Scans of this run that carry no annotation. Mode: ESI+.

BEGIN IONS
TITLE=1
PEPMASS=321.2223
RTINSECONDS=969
81.066 8
123.113 24
143.093 15
145.056 38
162.079 6
203.096 15
215.125 17
258.171 100
303.179 5
END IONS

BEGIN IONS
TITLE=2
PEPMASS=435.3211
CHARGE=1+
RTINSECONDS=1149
120.081 9
162.115 11
200.138 9
220.131 7
374.265 7
435.325 100
END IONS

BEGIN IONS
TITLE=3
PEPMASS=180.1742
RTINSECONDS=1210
77.037 15
79.052 19
91.058 15
96.078 25
109.098 7
123.104 23
135.113 6
138.133 4
163.154 7
180.172 100
END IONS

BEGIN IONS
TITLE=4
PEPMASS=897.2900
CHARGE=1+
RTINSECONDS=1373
57.066 8
71.047 12
116.080 3
163.015 7
163.053 3
175.014 9
181.021 9
337.023 100
393.086 56
393.403 5
END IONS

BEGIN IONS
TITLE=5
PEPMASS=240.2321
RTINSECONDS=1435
57.069 30
85.104 29
95.083 100
183.176 30
END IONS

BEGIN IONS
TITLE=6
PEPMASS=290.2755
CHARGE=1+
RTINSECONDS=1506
57.054 57
60.048 40
71.088 66
86.103 63
88.076 99
97.072 13
103.093 32
107.089 34
242.248 100
256.070 16
END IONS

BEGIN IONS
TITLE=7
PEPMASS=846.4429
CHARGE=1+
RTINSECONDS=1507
53.036 6
61.027 4
69.032 12
85.032 2
91.049 16
101.059 2
107.083 13
111.046 9
119.084 100
120.083 3
125.095 4
129.067 2
133.056 2
133.073 2
134.080 8
135.080 77
173.095 2
177.091 2
341.188 3
END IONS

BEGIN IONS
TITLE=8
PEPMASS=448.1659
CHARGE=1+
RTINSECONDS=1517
57.075 11
69.031 34
71.047 8
82.063 21
83.047 50
91.052 19
119.084 16
132.018 29
133.061 17
147.112 42
150.036 7
162.030 80
164.043 5
180.035 6
181.013 11
189.170 5
211.057 22
227.046 24
235.976 18
260.021 13
269.226 10
301.222 11
336.039 51
375.080 7
392.105 100
392.233 9
END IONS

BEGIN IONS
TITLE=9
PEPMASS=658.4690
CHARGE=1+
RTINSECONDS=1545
57.069 4
62.061 21
226.256 4
244.264 100
245.263 12
250.086 3
END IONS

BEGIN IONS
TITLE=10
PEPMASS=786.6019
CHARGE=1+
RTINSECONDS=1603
60.076 33
86.096 25
87.114 4
98.982 5
124.999 28
166.061 3
184.071 100
184.785 3
316.322 11
END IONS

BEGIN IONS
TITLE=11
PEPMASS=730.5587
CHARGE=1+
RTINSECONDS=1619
56.046 2
58.059 1
60.042 1
71.086 2
74.061 3
88.075 12
122.078 12
284.295 32
285.299 1
285.706 1
314.299 6
316.316 5
332.317 100
333.313 1
334.331 2
428.242 1
END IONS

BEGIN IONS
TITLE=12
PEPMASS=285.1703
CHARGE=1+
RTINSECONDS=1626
88.074 17
97.068 8
104.978 8
121.012 100
122.879 3
203.094 18
END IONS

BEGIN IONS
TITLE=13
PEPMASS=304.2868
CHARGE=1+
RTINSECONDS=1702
56.046 6
57.067 26
74.058 32
86.053 6
88.074 13
95.084 7
111.113 4
114.083 5
122.079 35
256.261 100
258.227 4
286.270 7
304.287 86
END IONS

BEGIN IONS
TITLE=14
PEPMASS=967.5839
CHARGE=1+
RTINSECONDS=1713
105.071 9
133.004 9
141.068 3
145.064 6
147.114 12
163.009 5
175.012 8
185.125 3
189.163 5
207.030 5
227.048 13
239.044 26
242.986 4
283.097 6
295.113 7
313.280 6
337.027 37
338.026 3
393.087 65
399.063 4
413.051 8
469.114 52
525.176 100
525.286 3
526.184 3
581.243 89
582.234 3
637.290 5
END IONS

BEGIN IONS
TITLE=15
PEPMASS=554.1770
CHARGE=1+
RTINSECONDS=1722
73.047 69
83.085 2
97.071 1
115.005 1
147.061 9
190.996 1
207.033 86
208.116 1
222.932 2
223.062 47
248.989 4
265.026 10
266.999 100
268.004 2
271.233 1
281.050 64
281.132 1
282.046 1
326.953 6
327.025 1
339.033 3
341.013 4
355.071 15
END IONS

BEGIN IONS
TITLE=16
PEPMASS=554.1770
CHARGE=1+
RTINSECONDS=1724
73.046 100
115.069 2
147.069 3
148.062 5
149.036 1
190.998 9
207.033 72
208.029 4
208.120 3
208.983 3
223.065 40
224.070 3
248.971 3
250.964 6
265.015 16
266.998 89
267.246 3
268.117 1
276.848 3
281.049 55
281.266 1
283.338 1
326.975 2
339.038 2
341.018 4
355.070 37
356.146 1
END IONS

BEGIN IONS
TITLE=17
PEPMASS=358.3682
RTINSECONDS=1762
70.064 6
70.083 4
102.082 3
106.080 20
340.358 15
358.372 100
END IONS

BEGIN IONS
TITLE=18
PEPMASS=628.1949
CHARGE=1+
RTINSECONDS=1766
73.045 100
74.047 6
95.047 3
147.066 45
149.048 12
191.004 19
207.033 35
207.196 5
223.064 41
242.185 8
248.999 6
250.966 4
265.019 17
267.000 92
267.123 12
267.998 8
281.048 76
282.060 4
297.085 5
324.986 10
325.988 6
341.021 14
355.069 70
356.355 3
END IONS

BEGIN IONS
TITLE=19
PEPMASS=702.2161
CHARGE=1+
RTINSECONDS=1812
73.048 100
147.068 5
207.035 65
223.060 19
265.019 23
267.002 67
281.053 63
283.204 5
324.987 28
326.957 15
341.012 28
355.072 33
END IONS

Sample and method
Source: Vibrio cholerae
Acquired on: 6530A Q-TOF LC/MS
Study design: Untargeted metabolomics of Vibrio cholerae grown as planktonic cells or biofilm and exposed to a sublethal dose of silver nanoparticles or left unexposed. The design has four groups (growth mode by AgNP exposure) to test whether the metabolic response depends on growth mode.
Strain: O1 El Tor A1552 smooth variant
Medium: Lysogeny Broth
Title: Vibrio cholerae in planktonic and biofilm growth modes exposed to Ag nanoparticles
